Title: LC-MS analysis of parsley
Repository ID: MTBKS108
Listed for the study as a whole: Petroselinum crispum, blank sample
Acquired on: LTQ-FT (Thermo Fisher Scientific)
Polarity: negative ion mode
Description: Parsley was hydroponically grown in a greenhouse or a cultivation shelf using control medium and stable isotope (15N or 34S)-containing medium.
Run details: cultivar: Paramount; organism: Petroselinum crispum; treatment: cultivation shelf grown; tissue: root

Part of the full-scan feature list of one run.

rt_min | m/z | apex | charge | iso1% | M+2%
57.99 | 557.1300 | 1.7e4 | - | - | -
57.99 | 844.3057 | 1.3e4 | - | - | -
57.99 | 758.2776 | 1.1e4 | - | - | -
58.09 | 740.2551 | 5.2e4 | 1 | 31 | -
58.09 | 580.2324 | 4.8e4 | 1 | 27 | -
58.09 | 485.2389 | 1.5e4 | - | - | -
58.19 | 826.2985 | 1.7e4 | - | - | -
58.19 | 487.2563 | 1.3e4 | - | - | -
58.28 | 747.0999 | 7.2e3 | - | - | -
58.39 | 857.2488 | 8.6e4 | 1 | 38 | -
58.39 | 600.2586 | 7.6e4 | 1 | 29 | -
58.39 | 662.3117 | 5.7e4 | 1 | 37 | -
58.39 | 622.2430 | 5.0e4 | 1 | 32 | -
58.39 | 847.2792 | 9.3e3 | - | - | -
58.58 | 669.3853 | 2.2e4 | - | - | -
58.58 | 705.2781 | 1.6e4 | - | - | -
58.58 | 562.2233 | 1.1e4 | - | - | -
58.58 | 959.6937 | 9.3e3 | - | - | -
58.68 | 643.2600 | 8.9e4 | 1 | 31 | 9
58.68 | 780.2948 | 2.7e4 | - | - | -
58.68 | 599.2710 | 1.4e4 | - | - | -
58.79 | 680.2856 | 7.3e3 | - | - | -
58.87 | 722.3077 | 1.0e5 | 1 | 38 | -
58.87 | 447.2517 | 1.5e4 | - | - | -
58.94 | 819.2444 | 1.1e4 | 1 | 54 | -
58.94 | 578.2154 | 8.7e3 | - | - | -
58.94 | 560.3191 | 6.2e3 | - | - | -
59.00 | 755.3847 | 3.2e4 | 1 | 38 | -
59.00 | 612.2566 | 1.1e4 | - | - | -
59.00 | 972.2373 | 1.1e4 | - | - | -
59.00 | 481.1384 | 8.6e3 | - | - | -
59.07 | 294.9820 | 1.3e4 | - | - | -
59.07 | 682.3100 | 8.8e3 | - | - | -
59.16 | 316.1917 | 2.9e4 | - | - | -
59.16 | 529.2397 | 2.7e4 | - | - | -
59.16 | 230.9860 | 2.7e4 | - | - | -
59.16 | 741.3283 | 1.5e4 | - | - | -
59.24 | 564.2378 | 7.8e4 | 1 | 33 | -
59.24 | 550.2222 | 4.8e4 | - | - | -
59.24 | 327.2171 | 1.3e4 | - | - | -
59.24 | 964.8392 | 9.8e3 | - | - | -
59.24 | 573.1216 | 8.2e3 | - | - | -
59.24 | 828.3170 | 8.2e3 | - | - | -
59.24 | 959.6772 | 7.0e3 | - | - | -
59.31 | 622.2436 | 2.6e4 | - | - | -
59.31 | 799.2403 | 2.0e4 | - | - | -
59.31 | 683.2527 | 2.0e4 | - | - | -
59.39 | 780.3107 | 2.5e4 | - | - | -
59.47 | 611.2795 | 1.6e4 | - | - | -
59.47 | 594.2459 | 9.2e3 | - | - | -
59.54 | 646.2788 | 3.2e4 | 1 | 37 | -
59.54 | 614.2751 | 2.5e4 | 1 | 42 | -
59.54 | 306.0762 | 1.2e4 | - | - | -
59.54 | 599.2711 | 1.1e4 | - | - | -
59.62 | 591.3011 | 2.9e4 | 1 | 31 | -
59.62 | 737.3591 | 2.6e4 | - | - | -
59.62 | 504.2536 | 1.1e4 | - | - | -
59.62 | 562.9559 | 7.6e3 | - | - | -
59.69 | 722.3079 | 5.2e4 | 1 | 33 | -
59.69 | 826.2968 | 1.5e4 | 1 | 48 | -
59.69 | 413.0913 | 7.0e3 | - | - | -
59.69 | 508.2104 | 6.7e3 | - | - | -
59.69 | 682.3000 | 6.7e3 | - | - | -
59.75 | 583.2321 | 4.4e4 | 1 | 31 | 11
59.75 | 575.2229 | 1.8e4 | - | - | -
59.75 | 626.2748 | 1.7e4 | - | - | -
59.75 | 929.3592 | 1.1e4 | - | - | -
59.75 | 607.2109 | 1.1e4 | - | - | -
59.75 | 591.2183 | 7.9e3 | - | - | -
59.81 | 678.1810 | 2.0e4 | - | - | -
59.91 | 925.4764 | 6.3e4 | 1 | 49 | -
59.91 | 651.1510 | 6.6e3 | - | - | -
59.91 | 772.2976 | 6.6e3 | - | - | -
60.00 | 739.2652 | 4.3e4 | 1 | 42 | -
60.00 | 645.2743 | 2.9e4 | - | - | -
60.00 | 612.2575 | 2.2e4 | - | - | -
60.09 | 581.2359 | 4.5e4 | - | - | -
60.09 | 559.2758 | 1.5e4 | - | - | -
60.09 | 531.0799 | 1.5e4 | - | - | -
60.26 | 434.2178 | 9.6e4 | - | - | -
60.26 | 765.2995 | 3.5e4 | 1 | 39 | -
60.26 | 316.1916 | 2.6e4 | - | - | -
60.26 | 1120.6286 | 6.7e3 | - | - | -
60.36 | 562.2223 | 9.9e4 | - | - | -
60.36 | 405.2396 | 3.9e4 | - | - | -
60.36 | 828.3158 | 2.3e4 | 1 | 50 | -
60.36 | 962.2464 | 9.3e3 | - | - | -
60.36 | 517.7205 | 8.2e3 | - | - | -
60.36 | 614.7452 | 7.3e3 | - | - | -
60.36 | 1124.1262 | 7.3e3 | - | - | -
60.46 | 596.2644 | 6.2e4 | 1 | 33 | -
60.46 | 660.2964 | 3.8e4 | - | - | -
60.46 | 433.2334 | 2.2e4 | - | - | -
60.46 | 306.0761 | 1.4e4 | - | - | -
60.46 | 577.2375 | 8.4e3 | - | - | -
60.46 | 595.2456 | 8.0e3 | - | - | -
60.46 | 967.4421 | 6.2e3 | - | - | -
60.61 | 794.2718 | 4.1e4 | 1 | 36 | -
60.61 | 971.4844 | 4.0e4 | - | - | -
60.61 | 798.3039 | 1.1e4 | - | - | -
60.61 | 959.6894 | 6.6e3 | - | - | -
60.70 | 770.2788 | 4.2e4 | 1 | 38 | 26
60.70 | 512.6587 | 3.3e4 | - | - | -
60.70 | 239.0925 | 6.2e3 | - | - | -
60.79 | 780.2930 | 5.2e4 | 1 | 47 | -
60.79 | 722.3096 | 1.8e4 | - | - | -
60.88 | 624.2589 | 2.3e4 | 1 | 50 | -
60.96 | 487.2554 | 1.6e4 | - | - | -
60.96 | 746.3293 | 1.1e4 | - | - | -
61.05 | 678.1817 | 2.3e4 | 1 | 37 | -
61.05 | 437.2652 | 1.4e4 | - | - | -
61.05 | 612.2632 | 7.3e3 | - | - | -
61.15 | 562.2227 | 2.8e4 | 1 | 32 | -
61.15 | 607.2127 | 9.4e3 | - | - | -
61.22 | 645.2749 | 2.5e4 | 1 | 35 | -
61.22 | 576.2337 | 1.1e4 | - | - | -
61.22 | 683.2450 | 6.2e3 | - | - | -
61.27 | 594.2489 | 4.0e4 | 1 | 34 | -
61.27 | 964.8439 | 6.9e3 | - | - | -
61.34 | 580.2325 | 8.9e4 | 1 | 29 | 11
61.34 | 573.2375 | 2.1e4 | 1 | 29 | -
61.34 | 795.2757 | 1.3e4 | - | - | -
61.34 | 560.2059 | 6.1e3 | - | - | -
61.39 | 679.2629 | 2.0e4 | - | - | -
61.39 | 615.1982 | 8.4e3 | - | - | -
61.39 | 740.2631 | 8.4e3 | - | - | -
61.47 | 723.2690 | 3.1e4 | 1 | 42 | -
61.47 | 739.2657 | 2.7e4 | 1 | 44 | -
61.47 | 969.3027 | 1.7e4 | 1 | 54 | -
61.57 | 697.2851 | 4.4e4 | 1 | 38 | -
61.57 | 793.4365 | 4.3e4 | - | - | -
61.57 | 840.4427 | 1.5e4 | - | - | -
61.65 | 484.2003 | 4.9e4 | 1 | 30 | -
61.65 | 592.2287 | 1.4e4 | 1 | 31 | -
61.65 | 440.2104 | 1.2e4 | - | - | -
61.65 | 843.1039 | 7.9e3 | - | - | -
61.75 | 780.2941 | 6.4e4 | - | - | -
61.75 | 403.2248 | 8.6e3 | - | - | -
61.94 | 624.2584 | 2.8e4 | 1 | 39 | -
61.94 | 261.1528 | 7.1e3 | - | - | -
62.02 | 638.2760 | 1.7e4 | - | - | -
62.08 | 1183.4048 | 6.6e4 | - | - | -
62.13 | 564.1112 | 4.3e4 | 3 | 82 | -
62.13 | 564.4176 | 2.5e4 | - | - | -
62.18 | 272.0887 | 9.1e4 | - | - | -
62.18 | 563.8470 | 5.2e4 | - | - | -
62.18 | 614.7480 | 4.2e4 | - | - | -
62.18 | 562.0748 | 3.7e4 | - | - | -
62.18 | 560.3256 | 3.2e4 | - | - | -
62.18 | 480.4951 | 3.2e4 | - | - | -
62.18 | 747.0944 | 3.1e4 | - | - | -
62.18 | 519.2149 | 2.8e4 | - | - | -
62.18 | 526.2075 | 2.5e4 | - | - | -
62.18 | 563.9108 | 1.4e4 | - | - | -
62.23 | 517.7202 | 5.8e4 | - | - | -
62.23 | 112.8494 | 5.0e4 | - | - | -
62.23 | 561.1966 | 4.6e4 | - | - | -
62.23 | 612.6498 | 4.4e4 | - | - | -
62.23 | 748.6460 | 4.2e4 | - | - | -
62.23 | 677.0274 | 4.0e4 | - | - | -
62.23 | 1124.1290 | 3.2e4 | - | - | -
62.23 | 520.4684 | 3.2e4 | - | - | -
62.23 | 1153.4615 | 2.4e4 | - | - | -
62.23 | 564.0028 | 2.0e4 | 2 | 106 | -
62.23 | 563.9416 | 2.0e4 | - | - | -
62.23 | 1122.3618 | 2.0e4 | - | - | -
62.23 | 520.3435 | 1.9e4 | - | - | -
62.27 | 564.1446 | 7.1e4 | 1 | 28 | -
62.27 | 962.2541 | 4.7e4 | - | - | -
62.27 | 1152.4736 | 2.8e4 | - | - | -
62.27 | 520.7195 | 2.6e4 | - | - | -
62.27 | 627.2272 | 1.7e4 | - | - | -
62.32 | 664.1627 | 2.1e4 | - | - | -
62.37 | 586.2199 | 2.8e4 | - | - | -
62.37 | 602.1982 | 1.7e4 | - | - | -
62.37 | 618.1566 | 1.1e4 | - | - | -
62.46 | 242.1762 | 2.1e4 | - | - | -
62.55 | 678.1815 | 7.4e4 | - | - | -
62.55 | 638.2742 | 1.5e4 | - | - | -
62.66 | 561.2915 | 3.3e4 | - | - | -
62.66 | 739.2674 | 3.3e4 | - | - | -
62.66 | 606.2473 | 2.6e4 | - | - | -
62.66 | 465.2234 | 8.2e3 | - | - | -
62.74 | 738.2506 | 8.8e3 | - | - | -
62.74 | 563.1407 | 7.8e3 | - | - | -
62.81 | 562.2200 | 1.4e4 | - | - | -
62.94 | 794.2723 | 5.2e4 | 1 | 40 | -
62.94 | 672.2776 | 1.5e4 | - | - | -
62.94 | 640.2504 | 8.9e3 | - | - | -
62.94 | 605.1502 | 6.3e3 | - | - | -
63.03 | 626.2742 | 4.0e4 | 1 | 34 | -
63.11 | 609.1457 | 8.6e3 | 1 | 23 | -
63.29 | 832.3775 | 2.9e4 | - | - | -
63.29 | 962.2552 | 9.9e3 | - | - | -
63.29 | 341.1088 | 6.1e3 | - | - | -
63.35 | 660.3061 | 6.7e4 | 1 | 35 | -
63.35 | 608.2632 | 4.3e4 | 1 | 35 | -
63.35 | 797.2737 | 2.5e4 | - | - | -
63.35 | 1001.4981 | 1.8e4 | - | - | -
63.35 | 714.3402 | 1.3e4 | - | - | -
63.44 | 739.2669 | 9.1e4 | 1 | 38 | 18
63.44 | 526.2107 | 2.6e4 | 1 | 29 | -
63.44 | 657.1970 | 1.8e4 | - | - | -
63.44 | 413.2201 | 1.0e4 | - | - | -
63.52 | 723.2707 | 1.1e5 | 1 | 38 | -
63.52 | 699.3014 | 2.6e4 | - | - | -
63.52 | 709.3112 | 2.5e4 | 1 | 41 | -
63.52 | 814.3006 | 2.0e4 | 1 | 49 | -
63.52 | 573.2929 | 1.3e4 | - | - | -
63.52 | 750.2101 | 6.3e3 | - | - | -
63.62 | 580.2704 | 4.2e4 | 1 | 30 | -
63.62 | 722.2590 | 3.0e4 | - | - | -
63.62 | 649.1399 | 2.4e4 | 1 | 32 | -
63.62 | 607.2509 | 2.3e4 | - | - | -
63.62 | 809.4304 | 2.2e4 | - | - | -
63.69 | 548.2437 | 9.7e3 | - | - | -
63.75 | 626.2741 | 2.4e4 | 1 | 33 | -
63.75 | 566.2397 | 1.8e4 | - | - | -
63.92 | 410.2001 | 1.7e4 | - | - | -
63.98 | 667.2468 | 1.8e4 | - | - | -
63.98 | 953.4730 | 1.1e4 | - | - | -
63.98 | 797.2786 | 8.5e3 | - | - | -
63.98 | 591.2539 | 6.2e3 | - | - | -
64.05 | 403.2237 | 3.7e4 | 1 | 28 | -
64.10 | 563.2617 | 1.0e4 | - | - | -
64.10 | 1111.4685 | 9.7e3 | 1 | 69 | -
64.16 | 657.1968 | 4.7e4 | 1 | 39 | 12
64.23 | 622.2805 | 8.6e4 | 1 | 35 | -
64.23 | 533.2969 | 2.3e4 | 1 | 24 | -
64.23 | 703.1997 | 1.2e4 | - | - | -
64.34 | 594.2486 | 1.1e5 | 1 | 34 | 12
64.34 | 575.2239 | 2.7e4 | 1 | 36 | -
64.34 | 580.2704 | 9.9e3 | - | - | -
64.45 | 568.2688 | 2.7e4 | - | - | -
64.45 | 387.1141 | 8.2e3 | - | - | -
64.45 | 550.2573 | 8.2e3 | - | - | -
64.56 | 723.2727 | 8.7e4 | 1 | 43 | 17
64.56 | 606.2469 | 2.4e4 | - | - | -
64.56 | 654.2680 | 1.1e4 | - | - | -
64.62 | 1080.3767 | 1.6e4 | - | - | -
64.68 | 291.1424 | 1.7e4 | - | - | -
64.68 | 843.1072 | 1.4e4 | - | - | -
64.68 | 507.2182 | 1.3e4 | - | - | -
64.68 | 560.2511 | 8.9e3 | - | - | -
64.68 | 483.7246 | 6.8e3 | - | - | -
64.73 | 672.2831 | 1.6e4 | - | - | -
64.73 | 964.8381 | 1.6e4 | - | - | -
64.73 | 519.2154 | 1.4e4 | - | - | -
64.73 | 516.9751 | 1.3e4 | - | - | -
64.73 | 562.0771 | 1.2e4 | - | - | -
64.73 | 750.2130 | 1.1e4 | - | - | -
64.73 | 1120.6421 | 9.3e3 | - | - | -
64.73 | 1127.6682 | 8.1e3 | - | - | -
64.73 | 563.8423 | 7.5e3 | - | - | -
64.73 | 748.6474 | 7.0e3 | - | - | -
64.79 | 1084.5311 | 1.0e5 | 1 | 59 | 19
64.79 | 1018.4857 | 6.5e4 | 1 | 65 | 22
64.79 | 991.4662 | 5.3e4 | 1 | 60 | 48
64.79 | 1434.2374 | 2.6e4 | - | - | -
64.79 | 450.2322 | 2.0e4 | - | - | -
64.79 | 826.2972 | 1.9e4 | - | - | -
64.79 | 1089.5120 | 1.8e4 | - | - | -
64.79 | 1039.4500 | 1.7e4 | - | - | -
64.79 | 612.6503 | 1.2e4 | - | - | -
64.79 | 1101.4030 | 1.0e4 | - | - | -
64.79 | 1120.6211 | 8.1e3 | - | - | -
64.79 | 955.7658 | 8.0e3 | - | - | -
64.79 | 1002.8062 | 7.8e3 | - | - | -
64.79 | 1122.3810 | 6.2e3 | - | - | -
64.85 | 449.2291 | 2.7e4 | - | - | -
64.85 | 1023.4720 | 1.9e4 | - | - | -
64.85 | 596.2666 | 1.2e4 | - | - | -
65.06 | 678.1822 | 3.9e4 | - | - | -
65.15 | 526.2098 | 9.8e3 | - | - | -
65.15 | 306.0764 | 7.5e3 | - | - | -
65.25 | 548.2421 | 2.3e4 | - | - | -
65.25 | 596.2541 | 8.9e3 | - | - | -
65.25 | 757.2769 | 7.8e3 | - | - | -
65.35 | 636.2579 | 9.4e4 | 1 | 34 | -
65.35 | 609.2666 | 1.9e4 | - | - | -
65.35 | 517.2565 | 7.2e3 | - | - | -
65.42 | 723.2729 | 2.8e4 | 1 | 36 | -
65.42 | 765.3017 | 1.4e4 | - | - | -
65.42 | 606.2469 | 1.1e4 | 1 | 49 | -
65.42 | 967.4253 | 6.2e3 | - | - | -
65.49 | 714.3432 | 1.3e4 | - | - | -
65.49 | 588.9554 | 8.5e3 | - | - | -
65.54 | 562.2218 | 3.3e4 | 1 | 31 | -
65.61 | 579.2441 | 1.6e4 | 1 | 34 | -
65.67 | 564.2376 | 8.5e4 | 1 | 31 | -
65.67 | 441.1948 | 8.3e4 | 1 | 23 | -
65.67 | 485.1845 | 7.4e4 | 1 | 30 | -
65.67 | 575.2236 | 2.2e4 | 1 | 33 | -
65.67 | 487.2036 | 7.1e3 | - | - | -
65.73 | 431.2185 | 6.4e3 | - | - | -
65.78 | 433.2342 | 1.5e4 | - | - | -
65.85 | 449.2287 | 4.5e4 | 1 | 34 | -
65.92 | 832.3779 | 3.1e4 | 1 | 46 | -
65.92 | 604.2320 | 1.3e4 | 1 | 42 | -
65.92 | 518.2326 | 8.2e3 | - | - | -
66.01 | 668.2849 | 1.1e5 | 1 | 37 | -
66.01 | 626.2742 | 2.0e4 | - | - | -
66.01 | 549.1747 | 1.4e4 | 1 | 29 | -
66.01 | 403.2258 | 1.0e4 | - | - | -
66.11 | 309.0435 | 4.6e4 | 1 | 14 | -
66.11 | 537.2123 | 1.4e4 | - | - | -
66.20 | 229.0869 | 1.3e4 | - | - | -
66.30 | 551.1906 | 2.2e4 | - | - | -
66.30 | 329.2330 | 7.9e3 | - | - | -
66.39 | 564.2377 | 9.3e4 | 1 | 30 | -
66.48 | 636.2583 | 1.0e5 | 1 | 37 | 11
66.48 | 704.3215 | 1.9e4 | - | - | -
66.48 | 275.1682 | 1.0e4 | - | - | -
66.55 | 923.3160 | 6.7e3 | - | - | -
66.61 | 727.2371 | 7.4e3 | - | - | -
66.65 | 714.3413 | 2.3e4 | 1 | 50 | -
66.65 | 622.2441 | 8.3e3 | 1 | 45 | -
66.65 | 403.2510 | 6.4e3 | - | - | -
66.71 | 475.3174 | 4.5e4 | 1 | 26 | -
66.71 | 779.4216 | 2.5e4 | 1 | 36 | -
66.71 | 485.1846 | 1.4e4 | - | - | -
66.71 | 441.1945 | 1.3e4 | - | - | -
66.71 | 421.2613 | 6.6e3 | - | - | -
66.71 | 1003.4094 | 6.5e3 | - | - | -
66.84 | 546.2810 | 1.8e4 | - | - | -
66.84 | 609.1441 | 7.1e3 | - | - | -
66.89 | 689.2230 | 3.0e4 | - | - | -
66.89 | 752.2688 | 2.2e4 | 1 | 38 | -
66.89 | 643.2170 | 1.2e4 | - | - | -
66.89 | 1119.3869 | 6.1e3 | - | - | -
66.95 | 534.2274 | 3.5e4 | 1 | 30 | -
67.00 | 285.1257 | 1.3e4 | - | - | -
67.08 | 736.2738 | 4.0e4 | 1 | 33 | -
67.08 | 1106.4166 | 2.8e4 | - | - | -
67.08 | 607.2492 | 1.8e4 | - | - | -
67.18 | 594.2490 | 5.2e4 | 1 | 33 | -
67.18 | 403.2244 | 2.6e4 | - | - | -
67.18 | 764.3197 | 1.4e4 | - | - | -
67.27 | 280.9828 | 7.2e4 | - | - | -
67.27 | 344.9788 | 4.6e4 | 1 | 9 | -
67.27 | 349.1290 | 1.6e4 | - | - | -
67.27 | 405.2666 | 8.1e3 | - | - | -
67.27 | 421.2402 | 7.9e3 | - | - | -
67.36 | 438.2246 | 1.2e4 | - | - | -
67.36 | 375.2283 | 1.1e4 | - | - | -
67.43 | 1265.6085 | 6.3e4 | - | - | -
67.43 | 272.0885 | 2.7e4 | - | - | -
67.43 | 670.2557 | 1.4e4 | - | - | -
67.43 | 517.7204 | 8.8e3 | - | - | -
67.43 | 964.8360 | 7.9e3 | - | - | -
67.43 | 1124.1371 | 7.8e3 | - | - | -
67.43 | 516.9768 | 7.3e3 | - | - | -
67.43 | 606.2477 | 7.3e3 | - | - | -
67.43 | 962.2563 | 6.5e3 | - | - | -
67.49 | 630.2843 | 4.0e4 | 1 | 35 | -
67.49 | 646.2799 | 1.6e4 | - | - | -
67.49 | 205.0867 | 1.5e4 | - | - | -
67.49 | 514.2554 | 1.4e4 | - | - | -
67.49 | 677.0252 | 6.3e3 | - | - | -
67.57 | 549.1762 | 1.7e4 | - | - | -
67.65 | 562.2224 | 9.1e4 | 1 | 29 | -
67.65 | 1010.3297 | 6.1e4 | 1 | 51 | 34
67.65 | 1105.4076 | 5.5e4 | 1 | 69 | 26
67.65 | 518.2327 | 2.8e4 | - | - | -
67.65 | 504.6612 | 8.8e3 | - | - | -
67.76 | 619.2798 | 8.0e4 | - | - | -
67.83 | 405.2394 | 6.2e4 | 1 | 22 | -
67.83 | 721.2548 | 2.0e4 | - | - | -
67.92 | 680.2477 | 4.2e4 | - | - | -
67.92 | 431.2183 | 2.6e4 | - | - | -
67.92 | 607.2130 | 2.6e4 | - | - | -
67.92 | 591.2170 | 2.5e4 | - | - | -
67.92 | 611.2804 | 2.0e4 | - | - | -
67.92 | 623.2051 | 1.0e4 | - | - | -
67.92 | 589.2038 | 9.2e3 | - | - | -
67.92 | 547.2292 | 7.8e3 | - | - | -
68.12 | 449.2292 | 6.3e3 | - | - | -
68.20 | 971.4846 | 6.8e4 | 1 | 52 | 22
68.27 | 661.1835 | 5.8e4 | 1 | 41 | 35
68.27 | 754.2496 | 3.3e4 | 1 | 42 | -
68.27 | 1039.3225 | 2.3e4 | - | - | -
68.49 | 968.4678 | 1.3e4 | 1 | 59 | -
68.49 | 403.2512 | 6.6e3 | - | - | -
68.49 | 530.2514 | 6.4e3 | - | - | -
68.57 | 575.2772 | 4.0e4 | 1 | 33 | -
68.57 | 562.2239 | 1.6e4 | - | - | -
68.64 | 702.2824 | 3.9e4 | - | - | -
68.64 | 401.2085 | 1.4e4 | - | - | -
68.64 | 712.3245 | 8.8e3 | - | - | -
68.64 | 289.1839 | 6.3e3 | - | - | -
68.74 | 923.3072 | 7.7e3 | 1 | 48 | -
68.84 | 953.3096 | 1.3e4 | - | - | -
68.84 | 739.2976 | 6.9e3 | - | - | -
68.92 | 689.2228 | 2.6e4 | 1 | 49 | -
68.92 | 306.0762 | 1.9e4 | - | - | -
68.92 | 643.2157 | 1.5e4 | - | - | -
68.92 | 606.2469 | 1.5e4 | 1 | 27 | -
68.92 | 451.2447 | 1.2e4 | - | - | -
68.92 | 650.2380 | 1.1e4 | - | - | -
68.92 | 797.2702 | 8.5e3 | - | - | -
